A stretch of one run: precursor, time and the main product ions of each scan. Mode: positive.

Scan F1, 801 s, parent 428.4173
m/z,Intensity
168.0079,6.3
172.0462,4.6
174.1148,4.8
229.0648,6.6
237.2324,6.4
246.2038,7.8
255.1100,5.5
276.1318,5.8
314.3672,6.9
315.1713,5.4
316.0471,6.9
339.3654,7.8
355.9467,4.8
369.9966,4.8
372.0259,4.8
397.2780,8.4
412.3879,6.3
419.2911,9.0
426.4053,10.2
428.4207,100.0

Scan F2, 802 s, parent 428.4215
m/z,Intensity
135.1286,5.8
148.0905,4.4
159.1286,4.5
171.0467,3.7
197.0741,4.1
207.0508,5.7
226.0963,7.8
232.2320,6.7
289.1956,4.7
311.3264,3.2
312.3127,4.9
335.6883,7.4
341.2140,4.5
343.2145,4.0
347.0551,3.3
371.2715,4.1
384.3579,3.6
412.3921,4.4
413.3943,10.0
426.3221,5.5
426.3508,3.0
428.4199,100.0

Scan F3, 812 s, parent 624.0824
m/z,Intensity
331.9759,4.5
394.0022,6.2
414.0103,3.5
456.0209,3.1
476.0310,5.0
478.0234,8.3
540.0475,16.0
558.0615,6.8
559.0595,3.2
622.0776,100.0

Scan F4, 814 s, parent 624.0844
m/z,Intensity
331.9772,4.9
394.0021,4.9
416.0008,3.1
456.0199,4.4
476.0279,3.5
478.0241,4.0
540.0463,14.0
558.0571,5.3
622.0766,100.0

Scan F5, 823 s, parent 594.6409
m/z,Intensity
137.1403,6.7
170.0460,6.5
196.8973,8.4
208.2214,6.8
224.2656,13.4
236.2579,20.4
237.2683,7.9
252.1183,8.0
252.2926,20.0
253.2781,8.9
254.2805,12.1
264.2922,100.0
264.3328,6.7
265.2982,30.9
282.3074,11.7
283.3170,9.5
284.3179,8.2
300.3210,9.3
313.3537,7.2
547.4531,6.5
577.6490,6.3
578.6240,7.5

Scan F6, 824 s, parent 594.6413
m/z,Intensity
107.0957,10.2
118.0040,5.7
151.1576,5.4
182.2193,5.0
224.2520,7.0
226.2612,4.5
236.2605,28.7
237.2631,4.3
238.2749,4.5
243.0416,3.8
252.2958,12.4
254.2690,8.6
264.2925,100.0
265.1023,4.0
265.2952,6.4
266.3012,4.5
282.3086,13.0
283.3063,8.4
576.6200,4.5
577.6103,4.1
582.5609,4.1
592.4430,3.8

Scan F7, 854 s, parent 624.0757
m/z,Intensity
264.2869,16.2
265.2872,4.1
269.9593,3.2
274.9411,3.3
282.3029,5.2
287.9700,3.4
289.9659,4.1
309.9726,3.6
332.9591,3.3
351.9833,4.3
373.9942,5.7
393.9973,5.9
414.0008,6.2
416.0006,4.4
456.0193,7.1
476.0250,4.2
478.0259,5.4
540.0430,21.1
541.0546,3.6
558.0549,7.3
622.0724,100.0
624.0726,8.6

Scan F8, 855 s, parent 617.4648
m/z,Intensity
121.0740,59.6
168.0049,51.0
185.9634,51.9
223.9366,56.7
264.2836,51.9
287.9687,100.0
290.9550,42.3
292.0614,56.7
324.3591,46.1
325.9327,68.3
329.9789,45.2
349.9893,42.3
353.9910,51.0
363.3914,49.0
395.9865,52.9
447.2828,44.2
456.0134,50.0
478.0078,44.2
480.4099,68.3
540.0433,47.1
558.0590,42.3
558.0941,39.4

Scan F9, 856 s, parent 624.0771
m/z,Intensity
168.0130,3.5
208.9754,3.8
247.9515,3.0
264.2867,22.4
265.2917,6.0
269.9623,5.8
282.2972,3.4
290.9487,3.7
351.9807,5.3
373.9933,3.3
394.0008,5.8
394.0355,3.6
456.0227,4.2
476.0351,4.8
478.0245,4.6
478.0739,3.7
540.0462,12.4
541.0601,3.1
558.0599,6.1
622.0743,100.0
622.2122,4.0
624.0760,3.6

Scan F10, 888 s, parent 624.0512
m/z,Intensity
125.9935,5.6
274.9412,3.6
331.9638,3.6
351.9691,3.2
353.9632,5.9
393.9772,6.2
413.9900,4.7
415.9877,3.4
456.0010,5.4
457.9998,3.5
476.0067,10.2
478.0034,13.7
494.0171,4.0
540.0205,18.0
558.0352,6.8
622.0486,100.0
624.0540,4.6

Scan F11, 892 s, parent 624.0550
m/z,Intensity
248.9861,3.4
289.9510,4.2
291.9514,4.1
329.9677,3.5
331.9590,6.3
393.9800,5.4
413.9860,5.5
415.9885,3.4
455.9993,3.3
476.0011,5.1
478.0011,8.5
540.0206,15.2
558.0300,7.9
622.0474,100.0
624.0538,6.4

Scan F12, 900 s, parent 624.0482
m/z,Intensity
352.9459,4.6
393.9755,7.7
413.9914,3.7
455.9998,7.8
475.9996,3.6
477.9976,5.2
540.0170,14.6
622.0421,100.0
622.1403,3.4

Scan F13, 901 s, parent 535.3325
m/z,Intensity
170.0584,10.5
171.0321,10.3
199.0607,20.1
228.1029,8.7
246.0909,10.5
253.2709,10.1
262.2511,20.5
262.2769,7.5
264.2704,25.4
265.2534,10.7
271.1487,8.9
326.8209,11.0
378.2777,7.9
426.7954,11.4
440.0546,12.2
488.7910,8.7
510.2659,8.7
532.3971,10.3
532.4777,14.8
533.4034,8.5
533.4964,8.9
535.3315,100.0

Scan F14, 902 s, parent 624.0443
m/z,Intensity
190.9804,3.7
331.9667,3.1
351.9661,3.7
393.9843,4.2
455.9920,5.2
457.9975,5.3
475.9989,4.7
477.9942,5.2
540.0146,16.1
541.0222,5.4
558.0250,9.5
622.0415,100.0
624.0421,3.6

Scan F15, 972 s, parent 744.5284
m/z,Intensity
95.0827,4.7
96.0870,3.1
97.0964,3.9
109.0961,10.1
123.1109,4.3
147.1085,5.2
165.1560,3.6
184.0663,24.3
245.2212,3.9
263.2281,6.2
267.2583,13.6
306.2670,5.4
307.2674,3.0
337.2633,6.4
341.2933,7.5
602.8317,3.2
603.1636,3.2
603.5134,100.0
604.5151,53.2
605.5231,21.9
606.5421,4.6
742.4531,3.2

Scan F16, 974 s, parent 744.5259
m/z,Intensity
97.0966,3.2
109.0977,5.6
121.0974,3.2
123.1112,4.6
135.1117,3.1
147.1097,3.1
184.0655,35.7
263.2272,8.8
267.2573,8.4
306.2665,5.8
341.2904,4.0
603.5114,100.0
604.5163,42.2
605.5251,21.7
606.5240,5.1

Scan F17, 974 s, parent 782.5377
m/z,Intensity
146.9761,25.3
184.0665,100.0
577.4964,7.2
599.4785,12.2
600.4803,5.9
723.4655,10.5
724.4697,5.0
782.5371,19.0

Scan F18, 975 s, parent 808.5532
m/z,Intensity
146.9763,100.0
184.0664,69.5
207.9893,4.3
465.2199,4.1
603.5114,25.3
604.5156,10.5
605.5184,3.4
625.4927,61.9
626.4969,23.9
627.5002,6.9
749.4802,49.9
750.4839,22.1
751.4869,6.7
808.5531,83.7

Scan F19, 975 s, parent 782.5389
m/z,Intensity
146.9761,29.0
184.0666,100.0
577.4962,8.3
578.5002,3.9
599.4789,13.0
600.4822,5.3
723.4656,12.1
724.4692,4.9
782.5372,18.1

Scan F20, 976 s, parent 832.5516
m/z,Intensity
146.9759,100.0
147.9787,8.2
171.1100,5.0
184.0663,63.5
207.9866,7.4
341.2932,8.5
342.2927,6.8
463.2003,5.4
489.2197,7.1
548.2885,5.7
627.5105,31.7
628.5162,8.9
649.4926,97.9
650.4950,58.0
651.5023,14.6
747.4648,11.3
749.4800,5.7
773.4793,79.8
774.4792,38.5
775.4839,11.4
777.5059,7.3
832.5500,97.9

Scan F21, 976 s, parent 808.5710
m/z,Intensity
146.9797,100.0
147.9824,3.5
184.0701,61.6
465.2295,6.5
603.5240,29.1
604.5266,11.9
625.5062,67.8
626.5092,25.2
627.5135,6.9
749.4965,54.8
750.4997,20.9
751.5042,5.4
808.5702,81.9

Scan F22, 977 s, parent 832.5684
m/z,Intensity
133.0975,5.0
146.9785,84.8
184.0699,51.0
203.1740,7.3
207.9917,5.2
341.2990,13.6
469.2617,4.8
489.2284,8.4
627.5195,28.4
628.5236,9.4
649.5037,100.0
650.5081,42.8
651.5125,12.8
652.5891,5.8
745.4584,5.2
747.4737,5.7
773.4948,59.4
774.4980,29.6
775.4999,10.2
808.5751,6.4
809.5693,4.6
832.5659,90.0

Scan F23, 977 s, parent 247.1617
m/z,Intensity
107.0576,12.9
108.0659,4.2
124.0848,100.0
125.0886,9.8
148.0837,37.2
149.0864,6.1
165.1091,18.2
166.1120,3.6
189.1118,3.5
206.1335,3.7

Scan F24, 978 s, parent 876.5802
m/z,Intensity
109.1109,5.5
146.9831,68.8
147.9888,5.6
184.0767,24.5
263.2410,6.3
291.9767,4.8
465.2455,5.1
502.3316,20.3
503.3415,5.1
506.3656,8.0
603.5453,12.9
625.5255,36.0
626.5278,12.0
627.5281,4.5
749.5160,51.2
750.5233,19.0
808.5916,100.0
808.7939,5.1
809.5933,51.8
809.7756,5.3
810.5971,12.0
811.6066,4.6

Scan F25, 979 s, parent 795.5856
m/z,Intensity
146.9834,27.5
184.0754,100.0
185.0784,6.3
577.5267,3.4
599.5103,3.8
603.5419,5.4
625.5230,11.3
626.5283,6.0
723.5010,5.1
749.5172,10.6
750.5247,5.1
782.5745,8.1
783.5762,4.5
786.6099,5.7

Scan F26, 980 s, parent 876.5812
m/z,Intensity
146.9833,62.7
147.9934,7.4
184.0742,26.5
293.9841,8.9
502.3382,9.0
503.3324,6.2
504.3533,8.6
506.3618,12.9
549.2362,5.9
603.5453,10.4
604.5387,7.0
625.5212,33.6
625.5864,7.0
626.5257,9.8
627.5310,6.9
749.5196,51.8
750.5181,19.4
751.5276,10.3
808.5941,100.0
808.7247,7.6
809.5947,53.4
810.5992,23.2

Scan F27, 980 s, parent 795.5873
m/z,Intensity
125.0014,3.4
146.9831,21.8
184.0753,100.0
185.0780,8.0
577.5214,3.5
599.5093,5.5
603.5421,4.6
625.5231,9.4
626.5215,5.8
723.5035,5.1
749.5146,10.0
750.5187,3.2
782.5756,5.0
783.5811,4.7
786.6072,8.1
787.6121,5.6

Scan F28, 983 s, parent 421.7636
m/z,Intensity
124.9990,59.1
130.9990,17.0
151.0054,18.6
163.0146,100.0
165.0204,19.6
167.0164,14.4
170.9948,36.1
171.0316,14.1
172.9895,18.5
174.9902,32.0
179.0108,20.3
181.0243,25.8
184.0710,69.4
185.0114,31.3
189.0045,23.8
225.0416,17.7
239.0571,18.5
311.2892,14.1
333.1477,25.2
334.1684,45.0
335.1661,63.0
336.1699,20.9

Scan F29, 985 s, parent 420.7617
m/z,Intensity
124.9995,42.5
140.9961,15.8
142.9990,16.0
163.0145,100.0
170.9935,24.1
174.9891,23.4
181.0232,15.9
184.0727,64.2
184.9856,17.5
185.0079,17.9
187.0038,22.4
189.0038,32.1
191.0008,17.0
211.0230,14.2
237.0557,17.6
239.0567,16.6
333.1505,41.2
334.1673,30.5
335.1660,80.5
336.1699,17.2
337.1677,17.9
353.1779,15.1

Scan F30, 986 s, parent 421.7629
m/z,Intensity
106.9883,13.7
124.9992,57.1
152.9956,13.7
153.0216,13.9
163.0144,100.0
166.0620,20.0
170.9948,46.8
174.9899,22.1
181.0247,40.5
184.0726,68.4
184.9850,24.9
185.0102,43.1
189.0050,24.6
199.0248,20.5
225.0411,18.2
311.2961,14.6
333.1526,36.0
334.1634,25.4
335.1656,93.1
336.1678,23.1
337.1687,22.2
353.1720,28.9

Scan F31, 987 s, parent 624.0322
m/z,Intensity
475.9932,3.5
477.9882,5.1
540.0045,12.0
558.0148,4.5
622.0291,100.0
624.0330,3.1

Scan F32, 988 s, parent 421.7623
m/z,Intensity
98.9827,14.7
125.0004,41.6
146.9870,17.0
163.0146,82.0
166.0642,17.8
170.9950,23.7
181.0237,15.8
182.9933,13.7
184.0722,51.5
184.9848,17.7
185.0101,13.4
189.0044,14.7
199.0010,18.9
225.0382,18.6
331.1358,15.0
333.1501,59.7
334.1635,22.2
335.1649,100.0
336.1679,27.8
337.1735,13.8
351.1613,23.4
355.1904,14.9

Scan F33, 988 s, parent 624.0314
m/z,Intensity
393.9686,3.1
475.9915,3.2
477.9886,6.2
540.0054,13.1
558.0151,4.7
622.0290,100.0

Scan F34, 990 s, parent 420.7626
m/z,Intensity
124.9995,27.2
153.0179,6.5
156.9769,6.5
163.0149,47.2
166.0628,8.1
174.9887,9.2
181.0255,8.3
183.0087,6.6
184.0712,17.3
237.0580,8.4
255.0667,7.7
283.1141,8.4
331.1318,17.7
333.1468,34.4
334.1686,25.6
335.1655,100.0
336.1665,20.3
337.1780,12.2
339.2000,7.9
351.1570,8.1
353.1773,7.4
375.2138,8.5

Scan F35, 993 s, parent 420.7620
m/z,Intensity
124.9992,27.6
134.9901,13.1
163.0143,66.3
164.0199,13.5
166.9773,14.7
181.0245,20.2
184.0763,16.5
185.0069,12.6
237.0529,19.2
237.9899,12.6
240.0953,12.7
255.0634,14.1
256.0036,13.4
331.1350,24.4
333.1489,45.2
334.1559,26.6
335.1647,100.0
336.1700,20.7
339.1946,33.6
351.1661,12.9
353.1744,12.8
355.1894,21.9

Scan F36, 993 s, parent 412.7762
m/z,Intensity
97.9717,12.0
104.9993,14.3
125.0003,28.3
142.0085,10.2
163.0139,31.2
166.0549,14.1
180.1330,10.2
184.0723,15.8
194.8714,12.3
196.9278,16.0
213.1137,10.6
220.8611,9.8
319.1929,49.2
320.1974,14.6
322.2124,14.3
333.0999,9.8
337.2054,100.0
338.2083,24.6
338.2736,11.3
339.2041,26.3
355.2184,17.8
359.2448,16.2

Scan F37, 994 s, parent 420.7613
m/z,Intensity
124.9995,35.1
151.0153,11.8
154.9936,12.3
163.0145,36.9
166.0602,14.5
181.0256,18.0
184.0735,13.5
184.9838,16.2
185.0102,14.6
223.0354,13.9
224.0486,12.8
237.0517,13.1
255.0659,13.5
331.1364,15.0
332.1498,12.4
333.1527,23.2
335.1623,100.0
336.1684,33.1
337.1748,27.6
355.1839,12.3
357.2008,18.7
393.2277,13.0

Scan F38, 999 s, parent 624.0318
m/z,Intensity
393.9683,3.2
477.9876,4.6
540.0042,11.6
558.0145,4.2
622.0285,100.0

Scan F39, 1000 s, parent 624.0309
m/z,Intensity
475.9915,3.0
477.9880,4.8
540.0043,10.6
558.0148,3.2
622.0288,100.0

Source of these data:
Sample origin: Homo sapiens
Acquired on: maXis
Preparation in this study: 2013 protocol into aqueous and organic fractions; UPLC-QTOF MS on a maXis instrument.
Study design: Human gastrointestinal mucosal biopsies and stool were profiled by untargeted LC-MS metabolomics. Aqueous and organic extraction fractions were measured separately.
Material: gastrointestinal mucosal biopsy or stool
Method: organic extract, maXis
Data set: Human dataset
